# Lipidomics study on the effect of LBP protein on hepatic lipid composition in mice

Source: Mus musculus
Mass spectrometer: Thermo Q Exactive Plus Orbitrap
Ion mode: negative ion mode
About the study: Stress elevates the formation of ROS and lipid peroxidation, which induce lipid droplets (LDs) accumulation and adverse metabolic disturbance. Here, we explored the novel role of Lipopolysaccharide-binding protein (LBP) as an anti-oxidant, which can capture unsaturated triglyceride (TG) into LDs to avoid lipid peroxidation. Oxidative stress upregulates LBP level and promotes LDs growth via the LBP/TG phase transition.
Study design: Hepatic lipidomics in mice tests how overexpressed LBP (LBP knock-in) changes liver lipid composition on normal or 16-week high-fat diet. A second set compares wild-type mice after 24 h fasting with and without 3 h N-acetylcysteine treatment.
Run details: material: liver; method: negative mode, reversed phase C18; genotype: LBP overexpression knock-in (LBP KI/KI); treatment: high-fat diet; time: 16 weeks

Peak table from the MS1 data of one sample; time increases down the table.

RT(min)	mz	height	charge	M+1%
20.71	824.8056	8.6e4	-	-
20.71	844.7993	8.5e4	-	-
20.71	552.8548	8.3e4	-	-
20.71	1074.7606	7.8e4	-	-
20.71	868.7939	7.4e4	-	-
20.71	950.7579	6.2e4	-	-
20.71	899.8171	6.1e4	-	-
20.71	725.8386	4.7e4	-	-
20.71	501.8589	4.5e4	-	-
20.71	636.8864	4.4e4	-	-
20.71	915.7945	4.2e4	-	-
20.73	871.8041	8.3e4	-	-
20.73	655.8269	6.6e4	-	-
20.73	954.7610	6.6e4	-	-
20.73	470.8918	6.5e4	-	-
20.73	228.9619	3.9e4	-	-
20.75	498.9125	2.4e5	-	-
20.75	688.8299	8.9e4	-	-
20.75	780.8204	8.8e4	-	-
20.75	656.8120	7.7e4	-	-
20.75	864.7813	7.5e4	-	-
20.75	755.8530	7.1e4	-	-
20.75	800.8041	6.3e4	-	-
20.75	814.7835	5.8e4	-	-
20.75	729.8469	4.8e4	-	-
20.75	944.7468	4.4e4	-	-
20.75	542.8378	4.4e4	-	-
20.75	406.8633	4.1e4	-	-
20.77	254.9151	2.7e5	-	-
20.77	566.8999	2.6e5	-	-
20.77	430.9255	2.5e5	1	24
20.77	322.9020	2.3e5	-	-
20.77	390.8892	2.2e5	-	-
20.77	458.8774	1.8e5	-	-
20.77	708.8244	1.1e5	-	-
20.77	640.8367	1.1e5	-	-
20.77	364.9360	9.7e4	-	-
20.77	404.9266	9.5e4	-	-
20.77	620.8427	9.1e4	-	-
20.77	818.7866	8.4e4	-	-
